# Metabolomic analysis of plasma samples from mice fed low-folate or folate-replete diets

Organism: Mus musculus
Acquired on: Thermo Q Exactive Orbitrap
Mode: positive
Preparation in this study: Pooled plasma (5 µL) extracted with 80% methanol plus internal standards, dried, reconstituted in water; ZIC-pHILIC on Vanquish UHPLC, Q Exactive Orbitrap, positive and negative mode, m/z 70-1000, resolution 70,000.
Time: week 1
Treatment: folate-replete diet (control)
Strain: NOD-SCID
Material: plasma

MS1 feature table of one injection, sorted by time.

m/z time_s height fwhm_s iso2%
101.060 376 2.0e5 97 -
131.090 376 1.7e5 20 -
227.102 376 1.5e5 26 -
134.035 377 1.1e6 6 -
89.060 377 9.3e5 337 -
734.568 377 4.6e5 88 -
733.255 377 3.5e5 13 -
118.102 377 2.3e5 11 -
422.184 377 2.1e5 29 -
119.035 377 2.0e5 13 -
84.081 377 1.8e5 40 -
396.168 377 1.6e5 35 -
745.218 378 2.6e5 14 -
136.022 378 2.1e5 41 -
253.006 379 5.2e5 6 -
291.155 379 3.2e5 20 -
207.102 379 3.1e5 9 -
212.081 379 2.9e5 15 -
245.149 379 2.9e5 26 -
701.557 379 2.8e5 23 -
283.140 379 1.7e5 9 -
84.620 379 1.3e5 8 -
205.087 380 7.0e5 8 -
150.052 380 5.6e5 13 -
150.063 380 4.8e5 10 -
896.445 380 3.2e5 15 -
150.107 380 2.8e5 13 -
87.175 380 2.7e5 15 -
188.091 380 2.2e5 16 -
168.066 380 2.1e5 96 -
193.095 380 1.4e5 20 -
188.138 382 8.2e5 16 -
140.044 382 5.1e5 7 -
772.583 382 4.1e5 37 -
157.071 382 2.9e5 13 -
74.023 382 2.9e5 6 -
150.009 382 2.6e5 16 -
255.005 382 2.3e5 15 -
133.072 382 1.9e5 12 -
91.040 382 1.8e5 13 -
